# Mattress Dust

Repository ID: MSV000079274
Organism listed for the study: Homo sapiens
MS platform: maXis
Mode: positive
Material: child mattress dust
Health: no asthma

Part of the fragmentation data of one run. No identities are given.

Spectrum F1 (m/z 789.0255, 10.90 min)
203.1433:999 133.0863:626 613.3400:334 785.4992:310 569.3137:283 745.4105:260 175.0967:258 177.1144:256 525.2899:234 247.1679:234 657.3686:232 243.1220:229 741.4764:211 131.0697:195 144.0759:195 219.1753:193 639.3683:192 701.3936:191 481.2625:188 697.4494:177 204.1499:175 184.0735:174

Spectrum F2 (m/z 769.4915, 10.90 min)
769.4894:999 203.1440:71 569.3145:53 741.4674:53 525.2866:47 697.4464:34 481.2615:31 133.0872:28 653.4197:28 742.4722:27 177.1113:25 613.3447:24 507.2775:22 727.4236:22 159.0801:21 698.4573:20 175.0978:20 349.1887:19 551.3039:19 657.3571:19 614.3359:18 331.1739:17

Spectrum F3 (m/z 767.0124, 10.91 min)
203.1445:999 133.0863:802 741.4767:468 177.1133:380 697.4462:329 613.3420:262 569.3123:242 525.2907:231 727.4164:225 653.4166:207 481.2628:193 159.0810:187 767.0092:173 742.4779:168 243.1216:164 698.4503:162 437.2307:153 683.3936:148 247.1679:146 331.1697:146 175.0959:145 657.3647:138

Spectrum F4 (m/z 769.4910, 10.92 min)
769.4894:999 203.1441:96 569.3141:37 741.4736:34 133.0862:32 697.4465:29 525.2908:28 419.2265:28 481.2653:28 613.3404:26 653.4210:24 287.1479:23 177.1126:23 331.1726:22 657.3658:22 204.1466:20 551.3085:19 375.2031:18 698.4474:18 133.0655:17 437.2335:16 175.0957:16

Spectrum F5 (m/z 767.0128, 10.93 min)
203.1437:999 133.0864:552 613.3364:372 569.3151:306 177.1130:300 525.2880:294 657.3660:255 175.0967:252 741.4749:249 697.4473:218 247.1684:196 653.4218:186 481.2657:181 683.3954:170 217.1591:161 727.4257:159 331.1720:149 243.1206:145 614.3425:136 219.1752:132 199.0972:124 639.3629:119

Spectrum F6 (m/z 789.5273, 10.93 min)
203.1438:999 184.0724:389 133.0851:385 657.3646:248 175.0962:246 199.0948:220 525.2867:215 204.1432:205 745.4241:204 133.0681:203 701.3987:203 747.4839:189 205.1599:186 177.1104:168 569.3061:159 785.4919:155 771.4433:150 219.1727:144 419.2302:143 155.0697:142 175.1526:139

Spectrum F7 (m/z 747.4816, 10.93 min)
747.4750:999 203.1437:64 741.4749:62 133.0850:50 697.4504:41 525.2880:39 481.2628:32 569.3137:31 742.4811:31 177.1141:30 683.3941:30 375.1952:25 653.4214:24 199.0931:24 287.1470:23 437.2360:23 133.0657:21 727.4204:21 463.2560:20 200.1015:20 698.4490:20 217.1631:19

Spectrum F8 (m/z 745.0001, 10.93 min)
203.1439:999 133.0866:635 741.4787:476 525.2882:461 653.4167:383 569.3155:374 697.4464:326 742.4811:298 175.0987:285 698.4493:281 177.1132:277 481.2616:276 199.0947:264 217.1596:220 204.1459:216 727.4258:199 247.1708:190 331.1730:187 243.1225:175 133.0659:172 287.1476:166 613.3349:160

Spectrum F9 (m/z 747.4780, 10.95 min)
747.4756:999 203.1433:92 741.4755:47 133.0875:42 697.4444:40 175.0961:36 177.1136:34 525.2818:33 653.4182:31 569.3112:29 199.0938:28 219.1710:28 507.2780:28 204.1468:26 727.4235:26 247.1732:26 171.0631:25 243.1189:25 613.3381:24 419.2253:22 155.0685:22 331.1712:22

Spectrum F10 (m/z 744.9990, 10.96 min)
203.1434:999 133.0859:464 177.1129:417 569.3125:347 697.4497:299 481.2581:290 613.3365:290 741.4770:267 653.4173:260 525.2878:235 727.4194:198 247.1698:194 175.0947:180 204.1483:171 287.1444:170 654.4355:165 551.2969:162 199.0964:155 742.4756:155 507.2821:150 135.0818:142 219.1754:138

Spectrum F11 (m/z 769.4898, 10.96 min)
769.4888:999 203.1451:121 569.3126:49 133.0858:42 525.2881:40 657.3661:34 210.1163:33 271.1561:33 331.1731:31 175.0984:31 613.3370:29 243.1209:28

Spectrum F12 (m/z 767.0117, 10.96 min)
203.1437:999 177.1127:270 175.0958:249 133.0863:227 701.3878:215 525.2955:192 155.0719:188 765.4747:173

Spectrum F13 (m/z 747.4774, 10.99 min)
747.4753:999 203.1449:104 569.3143:71 613.3358:37 741.4690:37 525.2833:31 287.1469:30 657.3627:28 375.1913:28 184.0748:26 171.0625:23 177.1112:23 204.1446:23 199.0956:22 247.1716:22 653.4211:22 331.1242:21 133.0856:21 155.0706:21 303.1399:20 144.0779:20 639.3632:18

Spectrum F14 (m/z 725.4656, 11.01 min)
725.4626:999 203.1446:73 697.4502:34 525.2899:30 653.4193:28 569.3080:27 243.1201:26 133.0854:26 287.1483:24 204.1482:21 613.3359:21 609.3866:19 481.2657:19 595.3341:19 199.0953:19 175.0961:18 156.0748:17 155.0690:17 271.1516:16 507.2747:16 347.1629:16 463.2541:16

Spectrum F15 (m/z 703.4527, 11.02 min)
703.4514:999 203.1441:57 697.4501:35 481.2616:28 525.2915:27 653.4233:26 133.0866:26 287.1478:23 419.2243:23 199.0944:22 243.1208:21 609.3937:20 437.2360:20 698.4496:20 683.3975:20 639.3700:20 551.3071:17 171.0637:17 155.0682:17 463.2524:17 200.1036:16 177.1131:16

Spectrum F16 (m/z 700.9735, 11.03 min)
203.1446:999 133.0863:467 697.4490:446 653.4210:442 525.2870:419 609.3957:365 177.1146:306 569.3120:299 683.3953:261 481.2608:260 175.0975:245 243.1214:242 287.1484:241 698.4521:239 437.2366:234 639.3685:218 331.1716:213 204.1461:184 654.4219:184 219.1751:178 199.0963:176 526.2908:170

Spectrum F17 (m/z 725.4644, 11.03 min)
725.4633:999 203.1429:89 569.3135:32 133.0864:31 287.1477:28 613.3386:28 243.1202:27 653.4188:25 171.0625:22 199.0950:22 481.2622:21 657.3683:21 175.0952:21 375.1971:20 200.1009:20 525.2886:18 127.0400:18 204.1473:18 565.3687:18 479.2448:17 133.0662:17 609.3918:16

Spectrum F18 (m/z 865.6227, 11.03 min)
865.6212:999 703.4466:31

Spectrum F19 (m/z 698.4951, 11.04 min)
203.1439:999 133.0867:453 525.2883:259 653.4210:227 481.2632:224 569.3119:212 609.3926:208 175.0975:204 683.3941:202 177.1135:193 613.3453:169 204.1476:161 217.1602:138 219.1738:128 247.1701:125 565.3708:118 639.3691:117 179.1063:115 437.2357:110 135.0817:96 131.0712:91 221.1366:88

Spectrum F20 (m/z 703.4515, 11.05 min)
703.4504:999 203.1434:62 569.3139:31 287.1470:27 697.4460:24 133.0868:24 653.4219:22 525.2858:20 507.2785:20 243.1223:19 199.0947:18 331.1721:16 613.3394:15 375.1978:15 215.0888:15 639.3658:14 271.1523:14 463.2537:14 481.2608:14 683.3974:14 186.0860:13 155.0674:13

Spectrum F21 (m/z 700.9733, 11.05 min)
203.1434:999 133.0863:336 569.3121:323 697.4477:318 613.3420:291 525.2878:264 653.4205:242 609.3909:220 177.1140:210 481.2636:208 437.2344:200 155.0689:184 683.3961:183 595.3394:175 204.1462:174 639.3660:172 243.1200:166 175.0971:163 657.3602:158 287.1477:156 247.1687:151 565.3679:139

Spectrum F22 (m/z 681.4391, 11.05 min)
681.4373:999 311.2957:74 203.1441:69 609.3943:36 653.4210:31 199.0945:25 133.0862:24 307.2632:23 155.0695:22 639.3688:22 243.1223:21 375.2000:21 481.2629:20 271.1529:19 287.1477:19 463.2511:19 171.0623:18 654.4234:17 610.4000:17 437.2351:17 175.0968:16 331.1726:15

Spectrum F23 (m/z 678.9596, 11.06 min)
203.1438:999 311.2946:660 653.4197:552 609.3948:471 133.0860:397 481.2613:379 639.3685:292 525.2874:290 199.0947:289 437.2353:285 654.4227:268 463.2525:259 175.0955:252 177.1149:245 307.2639:238 243.1214:236 287.1459:225 312.2966:223 507.2807:213 565.3635:204 331.1727:200 610.3964:181

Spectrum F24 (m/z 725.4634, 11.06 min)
725.4601:999 203.1441:160 177.1139:53 681.4331:51 657.3771:44 701.3895:44 613.3467:42 419.2241:38 133.0874:36 271.1562:36 658.3821:34 525.2770:33

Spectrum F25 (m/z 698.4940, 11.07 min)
203.1433:999 133.0862:403 613.3356:250 569.3101:243 177.1127:235 175.0980:230 525.2884:213 133.0672:187 653.4221:179 609.3948:170 481.2611:149 135.0832:136 683.3959:126 247.1694:119 657.3618:113 565.3756:112 217.1616:108 219.1763:106 204.1460:104 131.0712:98 159.0809:96 639.3627:94

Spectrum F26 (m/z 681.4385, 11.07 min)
681.4367:999 203.1435:53 311.2943:42 155.0670:24 653.4211:24 525.2885:24 199.0950:23 243.1211:23 331.1732:21 609.3960:20 375.2004:19 287.1469:19 481.2598:19 215.0885:18 200.1016:18 565.3671:17 639.3699:17 171.0641:17 437.2347:16 595.3412:15 569.3117:15 654.4218:15

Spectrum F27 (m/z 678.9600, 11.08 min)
203.1433:999 311.2936:472 653.4207:338 609.3909:327 133.0855:313 481.2618:278 525.2852:264 565.3677:256 177.1142:240 199.0945:218 175.0977:204 204.1457:198 639.3694:196 437.2352:195 331.1744:193 287.1478:176 307.2615:169 569.3112:167 243.1209:161 393.2115:161 595.3412:154 131.0701:150

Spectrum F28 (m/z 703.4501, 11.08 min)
703.4491:999 203.1435:122 569.3107:36 287.1497:32 613.3339:31 525.2858:31 199.0962:29 565.3707:28 204.1489:28 155.0670:25 657.3671:24 701.3900:23 271.1504:22 683.3897:21 375.1983:20 697.4449:19 551.3010:19 247.1708:18 200.1015:18 653.4197:18 481.2539:18 570.3141:18

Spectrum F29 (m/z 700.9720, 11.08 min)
203.1429:999 613.3380:337 569.3111:245 287.1473:229 133.0858:227 199.0918:210 204.1463:183 525.2812:176 135.0810:175 177.1127:158 247.1683:145 133.0648:143 175.0980:141 243.1224:138 639.3655:128 219.1750:120 155.0653:118 271.1503:108 567.3055:108 653.4291:108 521.3391:107 131.0699:106

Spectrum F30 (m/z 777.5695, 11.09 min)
777.5693:999 184.0728:18

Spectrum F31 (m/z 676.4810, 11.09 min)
203.1431:999 653.4223:278 133.0860:261 525.2840:254 569.3099:238 204.1463:208 609.3917:204 481.2585:176 639.3709:173 175.0982:157 437.2342:154 565.3683:151 311.2942:141 161.0968:136 135.0801:134 219.1744:134 613.3372:132 654.4205:129 177.1141:128 131.0698:117 221.1375:112 657.3604:101

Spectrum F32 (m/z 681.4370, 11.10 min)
681.4360:999 203.1438:71 311.2945:64 243.1210:31 199.0961:30 569.3138:29 287.1472:27 331.1723:27 525.2885:24 613.3379:22 653.4200:21 481.2584:20 463.2524:20 155.0678:19 565.3714:19 609.3922:19 375.1996:18 639.3627:17 171.0636:17 507.2777:17 271.1520:17 419.2241:17

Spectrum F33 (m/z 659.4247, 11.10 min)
659.4229:999 203.1436:64 653.4207:34 243.1188:30 609.3965:29 199.0954:28 287.1472:26 155.0682:25 639.3676:23 437.2363:22 133.0859:21 171.0632:21 565.3702:20 463.2509:20 200.1022:20 481.2592:20 331.1728:19 127.0363:19 375.1987:18 654.4234:17 610.3970:17 507.2789:16

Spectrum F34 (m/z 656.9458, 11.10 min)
203.1431:999 653.4227:485 609.3927:361 565.3677:305 481.2599:270 437.2334:252 654.4258:249 133.0868:247 287.1481:245 639.3715:227 595.3421:207 525.2884:199 199.0944:186 243.1180:185 569.3103:174 177.1137:171 375.1968:166 175.0981:165 171.0634:164 155.0679:163 551.3076:138 204.1471:137

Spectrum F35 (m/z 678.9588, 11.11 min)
203.1431:999 311.2936:507 525.2823:307 171.0630:266 653.4154:262 133.0866:261 243.1200:257 481.2619:227 199.0948:209 569.3105:199 613.3345:195 565.3717:182 609.3899:182 287.1447:180 247.1681:177 312.2979:151 219.1732:137 307.2620:136 639.3621:134 526.2891:130 551.3030:127 155.0670:125

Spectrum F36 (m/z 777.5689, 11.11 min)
777.5682:999 184.0719:24 389.3449:24 659.4290:22

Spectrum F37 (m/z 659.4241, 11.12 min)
659.4227:999 203.1428:54 243.1207:29 199.0944:28 155.0687:27 171.0627:26 653.4224:24 481.2611:23 331.1758:22 287.1474:21 609.3939:21 463.2544:20 156.0770:19 525.2892:18 271.1521:18 375.1996:17 127.0367:17 507.2787:17 200.1008:17 565.3672:16 437.2366:16 639.3681:16

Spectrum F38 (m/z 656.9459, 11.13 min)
203.1432:999 133.0853:345 525.2841:343 565.3669:328 609.3971:315 481.2596:284 653.4190:282 569.3089:272 437.2364:263 171.0626:261 243.1208:245 639.3710:235 595.3370:222 199.0950:215 521.3428:191 155.0677:179 133.0638:168 177.1124:166 507.2819:163 551.3072:161 393.2079:159 271.1515:156

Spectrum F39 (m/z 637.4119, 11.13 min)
637.4104:999 203.1432:70 199.0944:43 609.3960:35 287.1473:34 243.1198:30 565.3666:28 375.1986:25 610.3993:24 171.0646:23 271.1507:23 595.3381:23 127.0362:22 200.1027:21 419.2224:21 155.0676:21 131.0690:20 566.3704:20 331.1707:19 437.2389:19 393.2053:19 481.2635:18

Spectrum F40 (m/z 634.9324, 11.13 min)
203.1431:999 609.3940:670 565.3671:464 133.0863:381 199.0937:350 393.2062:323 243.1207:290 595.3423:283 481.2591:241 525.2827:232 133.0658:232 375.1980:225 171.0634:217 610.3979:208 131.0702:205 331.1727:191 135.0809:191 287.1466:187 175.0969:183 349.1828:182 186.0846:175 155.0674:162

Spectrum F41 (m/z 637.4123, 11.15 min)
637.4113:999 199.0947:44 171.0627:34 203.1442:33 609.3976:31 287.1471:28 155.0688:28 243.1201:27 565.3685:26 463.2522:23 481.2619:23 215.0891:23 127.0364:21 111.0424:21 419.2261:21 375.2000:20 507.2801:20 331.1742:18 437.2346:17 551.3091:16 271.1521:16 186.0865:16

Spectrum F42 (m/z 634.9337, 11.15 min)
203.1442:999 609.3939:470 565.3694:462 171.0638:361 437.2325:360 481.2617:328 243.1221:294 199.0945:289 521.3406:289 155.0681:282 595.3452:274 331.1736:267 133.0861:264 419.2256:255 271.1547:238 287.1459:237 525.2879:237 127.0377:235 507.2787:222 135.0810:209 393.2122:207 610.3995:203

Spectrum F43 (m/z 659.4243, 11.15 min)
659.4233:999 203.1427:98 419.2244:29 525.2867:27 243.1220:26 199.0965:25 155.0672:24 204.1461:23 309.2776:23 133.0864:22 375.1953:22 639.3683:22 569.3160:22 565.3713:22 287.1482:20 657.3549:20 171.0622:20 481.2605:19 331.1736:19 127.0359:19 200.1024:18 654.4154:17

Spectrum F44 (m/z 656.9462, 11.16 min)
203.1441:999 639.3627:254 133.0852:238 199.0952:234 525.2905:227 481.2647:226 569.3116:198 613.3404:191 177.1129:190 287.1497:187 653.4199:168 609.3915:167 111.0436:154 131.0703:149 171.0607:145 303.1392:145 331.1728:144 135.0806:140 215.0888:139 156.0773:137 567.2924:125 204.1458:120

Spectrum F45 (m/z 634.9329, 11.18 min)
203.1435:999 133.0850:300 609.3970:288 243.1217:281 481.2603:280 287.1472:267 199.0944:255 171.0618:252 525.2854:249 565.3655:212 127.0367:207 521.3406:207 437.2349:197 463.2513:195 375.2010:192 219.1742:190 155.0680:168 569.3096:163 393.2126:153 331.1721:147 142.0585:146 551.3111:142

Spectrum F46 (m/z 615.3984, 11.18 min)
615.3978:999 203.1442:52 609.3964:45 171.0627:36 199.0937:32 565.3698:31 155.0673:30 521.3394:30 287.1478:30 243.1205:29 156.0748:28 215.0891:26 331.1753:24 437.2329:24 186.0866:23 595.3450:21 375.1997:21 271.1518:21 610.3977:21 419.2246:20 463.2523:19 127.0368:19

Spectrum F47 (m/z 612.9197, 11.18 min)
203.1433:999 609.3958:679 565.3694:662 199.0937:470 437.2343:444 171.0623:441 521.3461:401 331.1718:386 243.1206:368 287.1461:345 393.2112:328 155.0666:326 595.3453:323 133.0862:319 481.2623:314 610.4012:311 375.1966:285 200.0993:255 186.0873:254 419.2262:237 175.0980:235 522.3458:225

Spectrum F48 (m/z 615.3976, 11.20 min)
615.3972:999 203.1440:52 127.0358:52 199.0940:44 243.1200:43 155.0688:43 331.1716:42 287.1463:38 171.0622:35 609.3931:34 375.1983:34 565.3679:34 215.0901:29 419.2240:29 156.0760:28 481.2627:25 111.0407:24 271.1524:24 521.3439:23 595.3417:22 437.2347:22 507.2808:22

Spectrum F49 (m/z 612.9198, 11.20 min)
203.1438:999 609.3957:781 565.3705:754 127.0370:594 171.0629:593 595.3444:510 521.3436:491 437.2327:478 199.0939:400 331.1726:396 243.1210:394 375.1982:386 419.2241:377 215.0906:366 551.3168:366 155.0689:364 133.0857:361 287.1461:355 481.2581:302 463.2559:274 566.3702:259 135.0806:252

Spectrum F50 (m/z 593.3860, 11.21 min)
593.3835:999 203.1442:88 199.0952:54 287.1463:44 565.3690:42 171.0642:40 133.0857:36 215.0898:35 331.1708:33 521.3452:33 156.0782:32 243.1193:31 177.1149:30 155.0672:29 551.3148:28 419.2258:27 271.1529:25 375.1970:24 566.3755:23 186.0852:22 142.0604:21 393.2115:20

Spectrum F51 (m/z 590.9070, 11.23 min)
203.1435:999 565.3670:996 521.3423:725 199.0949:681 287.1464:670 215.0887:627 155.0673:500 171.0630:483 200.1008:468 477.3168:448 566.3687:395 133.0653:374 375.2001:374 393.2112:370 243.1217:365 127.0372:363 551.3166:328 347.1638:324 271.1512:321 349.1813:304 135.0814:295 437.2350:279

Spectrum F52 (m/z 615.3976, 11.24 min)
615.3969:999 203.1421:93 200.1041:52 521.3433:49 243.1213:45 463.2595:41 271.1517:41 111.0404:40 215.0889:36 199.0935:35 127.0353:35 609.3979:35 155.0667:33 204.1485:33 331.1711:33 171.0629:32 391.1992:31 283.2645:31 525.2905:30 393.2162:29 481.2539:27 170.0912:26

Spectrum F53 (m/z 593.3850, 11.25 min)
593.3842:999 215.0898:59 521.3394:56 171.0638:52 565.3712:50 287.1482:43 127.0371:41 419.2257:39 199.0952:37 243.1199:34 133.0856:32 155.0677:31 203.1453:31 375.1966:30 111.0416:26 331.1693:24 186.0862:22 349.1826:22 522.3528:21 156.0745:21 566.3676:20 259.1140:18

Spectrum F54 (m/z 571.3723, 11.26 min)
571.3710:999 199.0931:78 171.0636:59 565.3690:49 521.3395:48 155.0687:46 287.1455:45 331.1755:45 566.3749:44 375.1991:39 111.0418:38 419.2247:35 127.0371:35 203.1442:35 186.0863:31 156.0754:30 227.1232:29 142.0603:29 230.1145:28 477.3152:27 243.1210:25 259.1168:25

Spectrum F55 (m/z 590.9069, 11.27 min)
171.0639:999 203.1419:946 393.2058:918 419.2275:829 565.3658:748 199.0948:692 155.0679:663 375.2025:663 127.0382:655 243.1201:655 156.0735:643 521.3472:558 522.3421:558 437.2328:554 215.0872:550 481.2705:538 331.1725:530 551.3200:505 111.0450:469

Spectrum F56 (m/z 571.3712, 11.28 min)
571.3707:999 171.0628:73 287.1481:71 199.0955:65 565.3658:64 521.3438:58 375.1994:56 156.0768:50 127.0375:47 243.1213:43 331.1711:41 155.0681:37 203.1430:37 186.0869:36 227.1241:34 303.1422:34 215.0868:33 347.1646:32 230.1115:31 201.1124:31 142.0597:30 566.3740:29

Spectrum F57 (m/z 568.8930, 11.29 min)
171.0617:999 565.3693:656 521.3440:614 203.1428:597 507.2905:446 199.0966:417 551.3185:414 287.1442:400 127.0376:363 204.1447:349 313.2396:349 481.2486:344 177.1204:336 305.1661:322 243.1224:317 271.1492:317 188.0686:314 175.0990:310 214.1154:288 133.0708:280 522.3478:278 155.0659:275

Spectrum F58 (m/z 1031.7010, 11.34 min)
1031.7008:999 203.1461:46 219.1226:38

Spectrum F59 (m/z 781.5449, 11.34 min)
781.5431:999 779.4863:54 184.0733:25

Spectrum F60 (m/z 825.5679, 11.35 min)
825.5676:999 133.0909:17 389.3319:15 390.3401:15

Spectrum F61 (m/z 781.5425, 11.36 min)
781.5416:999 779.4896:90 778.4793:21 283.2637:18

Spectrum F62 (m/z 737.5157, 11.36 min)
737.5154:999 735.5009:22 135.0854:15

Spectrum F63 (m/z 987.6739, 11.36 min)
987.6732:999 203.1429:45 984.6640:24 199.0953:18
